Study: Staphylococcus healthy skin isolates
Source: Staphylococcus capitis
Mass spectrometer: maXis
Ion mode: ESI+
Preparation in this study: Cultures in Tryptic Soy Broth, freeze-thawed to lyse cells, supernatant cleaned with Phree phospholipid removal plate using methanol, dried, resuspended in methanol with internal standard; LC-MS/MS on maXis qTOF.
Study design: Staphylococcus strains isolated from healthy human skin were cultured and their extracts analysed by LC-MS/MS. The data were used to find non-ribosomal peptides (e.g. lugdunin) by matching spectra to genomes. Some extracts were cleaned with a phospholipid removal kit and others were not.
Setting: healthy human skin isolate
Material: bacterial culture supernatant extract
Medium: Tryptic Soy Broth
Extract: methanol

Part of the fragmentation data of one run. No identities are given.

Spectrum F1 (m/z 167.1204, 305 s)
167.1170 999
120.0810 253
121.0861 210
123.0883 168
143.9850 163
124.0884 140
125.9778 129
125.0720 109
144.0032 107

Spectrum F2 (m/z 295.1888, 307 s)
221.1197 999
239.1268 408
197.1294 394
153.0983 260
279.2371 260
246.0882 243
277.2247 222
173.0549 211
289.0674 207
179.0982 193

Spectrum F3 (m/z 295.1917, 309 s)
277.2306 999
271.1390 952
221.1280 714
183.0680 654
209.0634 642
279.1634 619
203.1081 607
223.0918 595
239.1260 583
225.1433 571

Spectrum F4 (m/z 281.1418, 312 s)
135.0818 999
111.0432 310
279.2197 218
107.0881 197
119.0846 149
183.1262 146
136.0856 122
279.1846 119
167.0631 107
233.9117 36

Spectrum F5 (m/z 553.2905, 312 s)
139.0894 999
119.0854 471
415.2317 353
415.1958 188
281.1487 157
551.1490 140
416.2392 139
295.1296 136
120.0901 132
230.1192 107

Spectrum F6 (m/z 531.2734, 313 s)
119.0915 999
263.1361 280
120.0941 143
133.0716 139
397.2127 103
307.1299 91
411.1863 90
118.0890 71
135.0850 70
243.1293 46

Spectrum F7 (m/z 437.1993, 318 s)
437.1964 999
98.9825 126
118.0802 124
245.1078 108
319.0316 106
203.1812 96
172.9519 90
116.0771 88
195.9749 88
344.1915 88

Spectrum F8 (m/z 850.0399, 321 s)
808.0053 999
850.0479 357
809.0208 228
675.9907 208
808.9777 161
543.9755 124
248.9147 101
367.9290 95
471.9697 93
256.9667 90

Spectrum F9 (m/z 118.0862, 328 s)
118.0878 999

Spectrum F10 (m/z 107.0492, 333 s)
107.0486 999
106.9895 103
107.2111 40

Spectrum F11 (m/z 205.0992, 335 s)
188.0739 999
147.0654 183
172.9326 158
148.0409 136

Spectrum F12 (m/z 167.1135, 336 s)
143.8115 999
162.0073 918
84.9633 878
120.0781 769
125.9841 716
143.9809 459
143.9395 445
144.0033 445

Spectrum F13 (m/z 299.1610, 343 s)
97.0996 999
258.2432 794
239.2379 734
187.0378 638
240.2406 590
267.0999 578
275.2563 578
244.1008 397
282.2756 337

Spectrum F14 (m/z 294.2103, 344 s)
221.1179 999
277.1828 222
278.1902 135
165.0549 131
222.1154 109
175.1134 81
163.1523 64
227.0270 52
189.0944 47
225.0334 47

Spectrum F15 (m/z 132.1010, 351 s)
86.0977 999
132.0997 980

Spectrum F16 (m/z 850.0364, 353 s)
807.9865 999
850.0477 570
675.9830 422
809.0085 395
807.9135 201
313.2719 194
655.9664 145
289.0504 129
695.9932 126
259.9435 124

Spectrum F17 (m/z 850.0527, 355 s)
807.9989 999
850.0594 707
809.0126 392
675.9601 137
133.0675 131
504.2877 121
583.9380 121
592.0095 118
460.9921 111
525.9481 111

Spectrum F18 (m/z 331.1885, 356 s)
275.0377 999
312.3120 962
213.1157 869
271.1731 869
189.1182 722
192.1595 648
164.9304 592
276.8438 537
311.2378 462
253.2139 407

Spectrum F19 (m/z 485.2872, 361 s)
313.2746 999
314.2685 300
197.1294 217
173.0755 159
116.0777 155
405.1493 153
188.1522 141
258.1951 139
389.1681 137
229.0390 133

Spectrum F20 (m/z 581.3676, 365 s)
581.3684 999
201.1212 232
231.0763 187
104.0547 181
316.1377 119
518.2243 102
256.0913 91
203.0830 82
143.0743 63
187.1377 63

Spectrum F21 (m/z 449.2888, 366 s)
449.2860 999
325.2296 165
130.0632 154
210.1938 116
162.0956 108
217.1824 103
350.9775 91
147.1006 89
317.0878 82
209.1100 80

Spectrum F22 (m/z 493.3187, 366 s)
493.3214 999
299.1680 333
299.1429 238
189.0891 164
258.9704 158
299.2735 142
277.1775 119
219.1110 112
203.0349 97
212.1442 97

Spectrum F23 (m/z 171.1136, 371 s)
171.1149 999
170.0507 307
170.1044 144

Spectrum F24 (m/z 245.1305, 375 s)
245.1312 999
139.0410 175
163.1464 175
222.9283 162
128.0061 155
243.2863 152
181.1050 149
120.0866 126
203.0272 106

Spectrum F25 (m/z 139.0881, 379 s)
139.0880 999
121.0773 244
109.0716 121
98.9723 81
105.9509 72

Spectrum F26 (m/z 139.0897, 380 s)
139.0866 999
109.0579 143
121.0783 119
109.0786 100
121.0397 66

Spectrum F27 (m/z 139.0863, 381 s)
139.0844 999
121.0777 139
109.0760 78

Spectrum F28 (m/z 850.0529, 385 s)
807.9986 999
850.0576 512
808.9989 250
807.8719 161
245.9402 109
675.9731 96
299.2528 95
175.9905 94
543.9622 93
809.9999 89

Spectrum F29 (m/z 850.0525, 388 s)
807.9985 999
808.9974 463
850.0452 426
807.9163 205
675.9721 182
299.9256 176
431.9438 160
561.9702 139
674.9401 139
503.0201 121

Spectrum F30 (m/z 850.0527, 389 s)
808.0021 999
675.9856 217
808.9957 194
245.9395 103
212.0941 94
391.9287 81
694.0060 81
228.9135 79
250.8457 78
299.9291 76

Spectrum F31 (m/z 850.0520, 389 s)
808.0104 999
809.0214 256
675.9644 137
807.9373 134
808.9777 128
451.9462 88
245.9306 81
490.2310 76
543.9640 67
247.9382 66

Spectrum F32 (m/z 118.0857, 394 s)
118.0879 999
118.2034 171
118.3739 68
117.9094 44

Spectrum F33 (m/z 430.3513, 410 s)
430.3514 999
341.3008 510
412.3569 338
342.2995 214
413.3316 199
197.1238 138
147.0787 128
239.1771 126
131.0669 113
146.0709 105

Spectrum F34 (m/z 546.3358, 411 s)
487.2964 999
375.1715 973
263.0471 536
431.2323 395
488.2924 377
319.1068 366
376.1776 231
320.1067 104
263.0129 92
432.2398 84

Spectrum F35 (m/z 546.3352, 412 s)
487.2942 999
375.1727 919
431.2320 398
319.1073 383
263.0494 366
488.2957 311
376.1749 150
432.2390 129
487.1999 62
377.1841 45

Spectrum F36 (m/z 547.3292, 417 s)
487.3008 999
375.1699 393
488.2979 280
376.1804 198
432.2401 152
375.1418 143
509.2699 117
263.0428 115
545.3448 93
488.1656 89

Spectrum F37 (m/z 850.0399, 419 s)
808.0042 999
850.0358 719
487.3016 147
299.9337 144
675.8966 134
319.1206 124
563.9601 120
489.2872 119
431.9386 117
487.1901 115

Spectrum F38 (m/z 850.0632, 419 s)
807.9991 999
809.0249 207
655.9657 139
133.0974 132
675.9763 129
319.9420 127
431.9440 109
372.7172 107
473.8268 107
332.0744 100

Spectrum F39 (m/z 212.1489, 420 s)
109.0996 999
95.0821 544
110.1051 495
185.1606 361
169.0780 285
154.0732 236
109.0721 227
85.1083 223
155.1604 223
111.1111 196

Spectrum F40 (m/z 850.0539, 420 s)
808.0040 999
850.0434 466
809.0108 290
675.9874 163
471.9621 140
352.2278 124
807.8750 118
299.2622 85
809.9896 80
211.9033 70

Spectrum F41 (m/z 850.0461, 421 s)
807.9808 999
809.0072 220
850.0530 166
319.1021 135
316.1479 114
583.9434 99
228.1855 94
248.9173 94
635.9527 92
272.1669 89

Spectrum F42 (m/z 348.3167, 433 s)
313.2761 999
331.2845 734
239.2383 547
314.2784 183
332.2812 177
95.0716 61
313.1901 61
240.2383 58
257.2376 51
265.2415 47

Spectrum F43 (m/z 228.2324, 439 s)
181.0881 999
112.0309 930
141.1033 775
181.1040 740
210.2271 637
211.1124 603

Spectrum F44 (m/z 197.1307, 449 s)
197.1269 999
169.1408 152
172.9809 17

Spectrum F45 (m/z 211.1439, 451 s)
193.0886 999
183.1607 905

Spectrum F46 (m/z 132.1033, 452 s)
132.1016 999
86.0993 546

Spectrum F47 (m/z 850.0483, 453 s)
808.0087 999
807.9269 457
808.9628 185
254.9735 165
543.9879 157
209.1824 154
655.9782 154
154.9966 132
185.9503 130
243.8922 117

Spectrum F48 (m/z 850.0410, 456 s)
807.9993 999
850.0392 436
809.0026 308
675.9733 188
299.2514 125
431.9497 122
583.9777 115
255.9277 114
807.9027 112
248.9208 109

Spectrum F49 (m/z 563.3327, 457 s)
563.3392 999
195.0060 375
176.9925 264
369.3309 211
349.9607 90
87.0497 85
269.0397 75
120.9677 69
197.0124 68
319.1592 68

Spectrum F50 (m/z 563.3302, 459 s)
471.2989 999
306.9917 897
195.0036 743
309.1225 743
369.3204 718
369.1621 679
313.1996 628
117.0923 564
176.9907 564
281.1093 564

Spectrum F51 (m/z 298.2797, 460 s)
257.2493 999
239.2361 548
258.2529 290
257.2103 171
240.2573 150
126.1290 134
275.2616 119
275.2097 111
98.0886 107
129.0918 107

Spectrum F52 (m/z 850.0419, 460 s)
808.0081 999
808.0763 350
809.0112 350
850.0386 297
245.9323 229
563.9661 156
808.9642 149
258.9771 139
675.9980 139
427.1817 129

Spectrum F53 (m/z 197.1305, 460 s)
197.1289 999
80.9476 74
169.1369 58

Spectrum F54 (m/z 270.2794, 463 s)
211.1503 999
85.1017 694
228.2476 635
143.1015 411
211.0318 411
229.2124 400
98.0675 129

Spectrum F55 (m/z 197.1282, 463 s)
154.0865 999
169.1322 715
172.9917 613
124.1190 306
141.1327 261

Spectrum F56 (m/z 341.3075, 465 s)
341.3066 999
214.1221 30
163.1464 29
267.2651 29
83.0873 25
211.1475 24
180.1732 23
165.1623 23
323.2260 21
113.1303 21

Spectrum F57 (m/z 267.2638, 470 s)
95.0858 999
267.2668 615
97.1046 555
109.1032 544
96.0872 448
83.0879 373
151.1439 231
123.1163 185
249.2553 181
190.0003 149

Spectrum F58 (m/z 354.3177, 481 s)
331.3037 999
354.3226 261
313.2650 162
117.0661 110
191.1514 99
99.0619 96
242.0994 96
253.2858 83
198.9771 77
352.2100 72

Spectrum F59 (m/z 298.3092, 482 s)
298.3049 999
256.2114 130
257.2646 130
296.3033 90

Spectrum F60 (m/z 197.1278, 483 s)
169.1382 999
91.0501 719
169.1099 573
